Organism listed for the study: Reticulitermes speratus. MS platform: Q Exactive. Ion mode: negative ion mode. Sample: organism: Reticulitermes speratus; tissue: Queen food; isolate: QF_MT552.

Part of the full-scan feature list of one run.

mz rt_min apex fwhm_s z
656.717 2.60 1.2e5 8 -
253.145 2.67 2.0e5 11 1
482.812 2.67 1.0e5 245 -
307.856 2.75 3.4e5 68 -
252.916 2.75 1.3e5 498 -
320.887 2.75 1.3e5 224 -
420.251 2.81 6.9e5 12 1
374.245 2.81 2.7e5 10 1
309.857 2.91 1.9e5 129 -
383.983 2.91 1.0e5 11 -
293.176 3.73 1.9e5 13 1
323.900 3.98 2.3e5 568 -
256.955 5.11 5.0e5 942 -
365.884 5.61 2.6e5 665 1
314.198 5.75 1.2e5 12 1
328.213 5.97 2.1e5 10 1
265.148 6.01 5.6e6 10 1
395.106 6.01 1.3e5 9 -
333.136 6.01 1.1e5 9 -
399.128 6.01 1.0e5 10 -
660.711 6.31 1.2e5 16 -
304.915 7.32 1.3e5 773 -
348.860 7.51 2.3e5 8 -
309.174 7.64 2.7e6 10 1
311.169 7.94 3.5e5 28 -
235.926 8.04 3.2e6 8 1
352.854 8.04 2.1e6 8 1
249.978 8.04 1.7e6 8 -
469.782 8.04 1.3e6 10 -
348.860 8.04 1.1e6 8 -
511.793 8.04 1.1e6 8 1
231.931 8.04 1.0e6 8 -
500.785 8.04 9.8e5 8 -
529.803 8.04 5.5e5 10 -
502.780 8.04 3.3e5 16 -
362.876 8.04 3.3e5 8 1
465.787 8.04 3.2e5 8 -
507.799 8.04 3.1e5 8 -
350.858 8.04 3.0e5 8 -
390.871 8.04 2.7e5 8 1
366.906 8.04 2.5e5 8 -
221.946 8.04 2.3e5 8 -
509.798 8.04 2.3e5 13 -
233.930 8.04 2.1e5 8 -
498.787 8.04 1.7e5 8 -
525.809 8.04 1.6e5 14 -
496.791 8.04 1.4e5 14 -
320.865 8.04 1.2e5 8 -
338.875 8.04 1.2e5 8 -
346.865 8.04 1.1e5 13 -
295.905 8.22 1.2e5 528 -
353.201 8.47 1.3e6 10 1
619.290 8.80 1.3e5 10 1
660.711 8.84 2.1e5 10 -
397.227 8.91 5.4e5 9 1
441.254 9.14 1.8e5 10 1
348.860 9.41 2.2e5 8 -
469.782 9.41 1.9e5 8 1
511.793 9.41 1.7e5 8 -
356.831 9.45 1.1e5 613 -
619.290 9.49 1.8e5 11 1
417.287 9.53 1.7e5 9 -
419.302 9.56 8.8e5 11 1
472.214 9.59 1.7e5 11 1
660.711 9.63 2.0e5 21 -
325.185 9.94 4.9e5 32 1
293.179 9.97 2.3e6 10 1
469.782 10.04 2.6e5 16 -
356.245 10.04 1.7e5 10 1
660.711 10.39 3.4e5 11 1
469.782 10.39 2.1e5 9 -
417.287 10.39 1.7e5 11 1
419.302 10.49 4.6e5 10 1
660.711 10.67 2.5e5 13 -
469.782 10.67 2.2e5 15 1
348.860 10.67 2.1e5 15 -
511.793 10.67 1.7e5 15 -
656.717 10.67 1.1e5 11 -
417.287 10.84 2.0e5 10 1
516.203 10.84 1.0e5 8 1
469.782 10.97 1.7e6 7 -
660.710 10.97 1.7e6 13 -
511.793 10.97 1.2e6 8 1
500.785 10.97 8.5e5 8 -
529.803 10.97 6.9e5 7 -
656.716 10.97 4.8e5 13 -
348.860 10.97 4.7e5 8 -
465.787 10.97 2.8e5 7 -
502.781 10.97 2.7e5 8 -
390.871 10.97 2.5e5 8 -
239.903 10.97 2.3e5 669 -
507.799 10.97 2.2e5 8 -
509.798 10.97 2.2e5 8 -
525.809 10.97 2.1e5 8 -
496.790 10.97 1.8e5 8 -
350.858 10.97 1.5e5 10 -
498.788 10.97 1.4e5 8 -
455.802 10.97 1.4e5 13 -
341.049 10.97 1.2e5 285 -
322.887 10.97 1.1e5 111 -
247.983 10.97 1.1e5 17 -
419.302 11.05 1.0e6 9 1
472.214 11.05 1.7e5 11 -
231.931 11.53 7.3e5 8 -
348.860 11.53 6.6e5 8 -
511.793 11.53 4.5e5 8 1
469.782 11.53 3.2e5 8 -
500.785 11.53 2.5e5 8 -
529.803 11.53 1.7e5 8 -
515.788 11.53 1.5e5 16 -
350.858 11.53 1.5e5 8 -
390.871 11.53 1.4e5 8 -
285.909 11.53 1.4e5 943 1
507.799 11.53 1.2e5 8 -
348.860 11.73 3.0e5 8 -
511.793 11.73 2.4e5 8 1
500.786 11.73 1.3e5 8 -
469.782 11.73 1.2e5 8 -
337.206 11.87 1.1e6 8 1
339.200 12.06 5.8e5 16 1
352.854 12.44 1.4e6 8 1
500.785 12.44 9.0e5 8 -
348.860 12.44 7.6e5 8 -
511.793 12.44 7.5e5 8 1
469.782 12.44 6.8e5 8 -
660.711 12.44 5.7e5 14 -
529.803 12.44 3.4e5 10 -
366.906 12.44 1.9e5 8 1
350.858 12.44 1.8e5 8 -
507.798 12.44 1.6e5 8 -
509.798 12.44 1.5e5 10 -
498.788 12.44 1.3e5 8 -
465.787 12.44 1.3e5 10 -
539.788 12.44 1.2e5 10 -
348.859 12.67 2.8e5 8 -
511.793 12.67 2.3e5 8 1
469.782 12.67 2.0e5 8 -
500.785 12.67 1.4e5 8 -
381.232 12.75 4.2e5 10 1
446.162 12.98 1.6e5 10 -
425.259 13.17 1.6e5 12 1
469.285 13.41 1.0e5 10 1
469.782 13.44 1.5e5 10 -
511.793 13.44 1.3e5 8 1
417.208 13.68 2.7e5 10 1
446.162 13.68 2.2e5 10 1
323.900 14.11 1.3e5 234 -
469.782 14.40 1.1e5 8 -
348.860 14.44 1.7e5 9 -
511.793 14.44 1.2e5 11 -
660.711 14.65 1.5e5 8 -
511.793 14.71 1.3e5 12 -
469.782 14.71 1.1e5 12 -
473.283 14.79 5.7e5 11 1
469.782 14.95 1.9e5 9 -
511.793 14.95 1.8e5 9 1
478.295 15.03 1.2e5 11 -
352.854 15.23 1.1e6 9 1
500.785 15.23 7.6e5 9 -
511.793 15.23 7.5e5 9 -
469.782 15.23 7.5e5 9 -
348.859 15.23 7.5e5 9 -
507.799 15.23 1.8e5 9 -
366.906 15.23 1.6e5 9 1
350.858 15.23 1.5e5 9 -
498.788 15.23 1.5e5 9 -
390.871 15.23 1.4e5 9 -
465.787 15.23 1.2e5 11 -
469.781 15.41 2.3e6 7 -
500.785 15.41 2.1e6 7 -
511.793 15.41 2.0e6 7 -
660.710 15.41 2.0e6 9 -
352.854 15.41 1.3e6 9 1
529.803 15.41 9.9e5 9 -
502.780 15.41 7.2e5 18 -
231.931 15.41 7.1e5 9 -
348.859 15.41 6.0e5 7 -
465.787 15.41 5.2e5 7 -
557.834 15.41 5.1e5 16 -
498.787 15.41 4.0e5 7 -
507.798 15.41 3.9e5 7 1
525.809 15.41 3.5e5 18 -
496.791 15.41 2.8e5 18 -
390.871 15.41 1.9e5 9 -
366.906 15.41 1.9e5 9 -
350.858 15.41 1.8e5 9 -
309.857 15.41 1.7e5 24 1
379.863 15.41 1.1e5 13 -
338.859 15.45 1.0e5 11 -
511.793 15.76 2.3e5 8 -
500.786 15.76 1.4e5 8 -
469.781 16.05 2.8e6 8 -
352.854 16.05 2.6e6 8 1
500.785 16.05 2.1e6 8 -
511.792 16.05 1.9e6 8 1
529.803 16.05 9.2e5 12 -
465.787 16.05 8.9e5 8 -
348.859 16.05 7.9e5 8 -
507.798 16.05 5.4e5 8 -
362.876 16.05 3.8e5 8 1
366.906 16.05 3.8e5 8 1
390.871 16.05 3.7e5 8 -
498.789 16.05 3.7e5 8 -
509.798 16.05 3.7e5 12 -
525.809 16.05 3.4e5 10 -
350.858 16.05 3.3e5 8 -
346.864 16.05 1.1e5 14 -
271.228 16.39 1.5e5 12 1
469.782 16.52 1.3e5 10 -
500.785 16.52 1.1e5 12 -
469.782 16.76 1.3e6 11 1
660.710 16.76 1.2e6 19 -
511.793 16.76 1.1e6 9 -
500.785 16.76 9.3e5 11 -
529.803 16.76 5.1e5 13 -
539.788 16.76 5.0e5 19 -
465.787 16.76 3.0e5 11 -
498.786 16.76 2.9e5 14 -
509.798 16.76 2.2e5 19 -
507.799 16.76 1.8e5 11 -
525.809 16.76 1.7e5 17 -
496.790 16.76 1.6e5 17 -
390.871 16.76 1.2e5 9 -
338.859 16.76 1.2e5 9 -
500.785 17.06 1.8e6 7 -
469.781 17.06 1.6e6 7 -
511.792 17.06 1.4e6 7 1
352.854 17.06 1.3e6 9 1
498.786 17.06 8.0e5 7 -
502.780 17.06 6.6e5 7 -
539.788 17.06 5.6e5 7 -
656.716 17.06 5.4e5 9 -
348.859 17.06 4.2e5 9 -
465.787 17.06 4.1e5 7 -
307.856 17.06 3.4e5 9 -
509.798 17.06 2.5e5 7 -
525.809 17.06 2.2e5 7 -
507.798 17.06 2.1e5 7 -
366.906 17.06 1.9e5 9 -
350.858 17.06 1.9e5 9 -
390.871 17.06 1.5e5 9 1
336.859 17.06 1.3e5 13 1
449.313 17.34 1.2e6 12 1
502.224 17.34 1.9e5 12 1
439.284 17.34 1.0e5 12 1
445.239 17.73 3.2e5 13 1
464.164 17.73 2.1e5 17 1
474.193 17.77 2.7e6 13 1
375.276 17.77 6.7e5 9 1
472.198 17.77 1.7e5 13 1
417.244 17.77 1.2e5 13 1
491.183 17.77 1.2e5 13 1
542.181 17.81 2.1e5 15 1
469.782 18.00 1.0e6 10 -
352.854 18.00 9.5e5 9 1
500.785 18.00 9.4e5 9 -
511.793 18.00 9.1e5 9 1
348.860 18.00 4.4e5 9 -
465.787 18.00 4.2e5 13 -
529.803 18.00 3.7e5 13 -
507.798 18.00 3.0e5 9 -
390.871 18.00 2.1e5 9 -
509.798 18.00 1.7e5 10 -
366.906 18.00 1.3e5 9 1
350.858 18.00 1.2e5 9 -
474.193 18.33 4.8e5 22 1
445.239 18.33 3.2e5 20 1
667.534 18.36 2.6e5 16 1
375.275 18.43 7.1e6 10 1
470.198 18.46 2.7e5 16 1
511.793 18.69 1.3e5 9 -
469.782 18.69 1.2e5 9 -
500.785 18.69 1.1e5 9 -
365.884 18.92 1.4e5 171 -
348.860 19.17 3.4e5 8 -
511.793 19.17 2.6e5 8 1
660.711 19.17 2.4e5 10 -
500.785 19.17 1.4e5 8 -
507.799 19.17 1.4e5 10 -
469.782 19.17 1.3e5 8 -
366.906 19.17 1.2e5 8 -
256.955 19.64 3.7e5 245 1
469.781 20.02 1.6e6 10 -
656.716 20.02 1.5e6 12 -
660.710 20.02 1.5e6 12 -
511.793 20.02 1.4e6 8 1
500.785 20.02 1.4e6 12 -
352.854 20.02 1.2e6 8 1
465.787 20.02 6.1e5 8 -
529.803 20.02 5.7e5 8 -
507.798 20.02 5.0e5 8 -
348.859 20.02 5.0e5 8 -
539.788 20.02 4.3e5 10 -
557.834 20.02 3.8e5 15 -
362.876 20.02 3.3e5 8 1
509.798 20.02 3.1e5 10 -
390.871 20.02 2.9e5 8 1
525.809 20.02 2.4e5 8 -
366.906 20.02 2.3e5 8 1
496.791 20.02 1.8e5 8 -
350.858 20.02 1.7e5 8 -
352.854 20.16 7.6e5 9 -
500.785 20.16 7.5e5 9 -
469.782 20.16 7.3e5 9 -
511.793 20.16 5.6e5 9 -
509.798 20.16 1.2e5 9 -
239.903 20.81 1.7e5 245 -
511.793 20.91 1.2e5 8 -
469.781 21.19 3.6e6 8 -
511.792 21.19 3.5e6 6 1
500.785 21.19 3.0e6 8 -
352.854 21.19 2.0e6 8 1
348.859 21.19 1.7e6 8 -
231.931 21.19 1.4e6 8 -
529.803 21.19 1.3e6 9 -
539.788 21.19 1.2e6 6 -
465.787 21.19 1.1e6 8 -
507.798 21.19 9.4e5 8 -
362.876 21.19 7.8e5 8 1
498.786 21.19 7.1e5 9 -
390.871 21.19 6.9e5 8 1
509.798 21.19 6.9e5 8 -
525.809 21.19 4.7e5 9 -
366.906 21.19 3.4e5 8 1
350.858 21.19 2.8e5 8 -
285.909 21.19 1.4e5 175 -
505.803 21.19 1.4e5 16 -
320.865 21.19 1.3e5 11 -
232.931 21.19 1.3e5 8 -
274.859 21.19 1.1e5 12 -
221.946 21.19 1.0e5 12 -
307.856 21.23 1.0e5 27 -
500.785 21.51 1.8e7 10 -
469.782 21.51 1.4e7 8 -
511.793 21.51 9.3e6 8 1
539.788 21.51 5.7e6 15 -
352.854 21.51 4.9e6 8 1
235.926 21.51 3.3e6 8 -
465.788 21.51 3.2e6 10 -
249.978 21.51 2.8e6 8 1
348.859 21.51 1.9e6 8 -
525.809 21.51 1.8e6 10 -
231.931 21.51 1.4e6 8 -
507.798 21.51 1.3e6 8 -
366.906 21.51 8.6e5 8 -
350.858 21.51 7.0e5 8 -
390.871 21.51 6.1e5 8 -
351.868 21.51 4.2e5 11 -
362.876 21.51 3.7e5 8 -
348.870 21.51 2.5e5 13 -
309.856 21.51 2.4e5 8 -
306.859 21.51 2.2e5 8 -
233.930 21.51 1.8e5 8 -
370.003 21.51 1.8e5 8 -
388.877 21.51 1.7e5 13 -
430.994 21.51 1.7e5 8 -
338.860 21.51 1.6e5 8 -
474.983 21.51 1.6e5 12 -
247.983 21.51 1.5e5 8 -
338.874 21.51 1.5e5 8 -
477.344 21.65 1.8e6 10 1
530.255 21.65 2.0e5 10 1
467.315 21.65 1.8e5 10 1
502.224 22.13 3.0e6 11 1
500.785 22.13 4.0e5 7 -
511.793 22.13 3.2e5 11 1
469.782 22.13 2.7e5 13 -
539.788 22.13 2.5e5 11 -
570.212 22.13 2.2e5 15 1
492.195 22.13 1.9e5 15 1
500.229 22.13 1.9e5 11 1
502.780 22.13 1.6e5 7 -
445.276 22.13 1.4e5 11 1
465.787 22.13 1.4e5 11 -
529.803 22.13 1.4e5 7 -
519.214 22.13 1.1e5 15 1
403.307 22.17 1.2e6 10 1
473.270 22.17 2.8e5 11 1
393.278 22.17 2.7e5 11 1
348.859 22.21 2.5e5 11 -
390.871 22.21 1.3e5 13 1
500.785 22.47 3.1e6 16 -
469.782 22.47 2.7e6 11 -
511.793 22.47 2.6e6 7 1
352.854 22.47 1.2e6 7 1
348.860 22.47 3.3e5 7 -
507.798 22.47 3.0e5 9 -
366.906 22.47 2.3e5 7 1
370.003 22.47 1.6e5 11 -
309.857 22.47 1.3e5 13 -
341.049 22.47 1.3e5 24 1
390.871 22.47 1.1e5 7 -
356.831 22.47 1.1e5 7 -
351.868 22.47 1.0e5 9 -
465.305 22.49 6.7e5 11 1
473.270 22.65 1.9e5 12 1
502.224 22.69 4.2e5 24 1
511.793 22.73 8.7e5 14 1
810.081 22.73 5.9e5 8 -
539.788 22.73 5.1e5 12 -
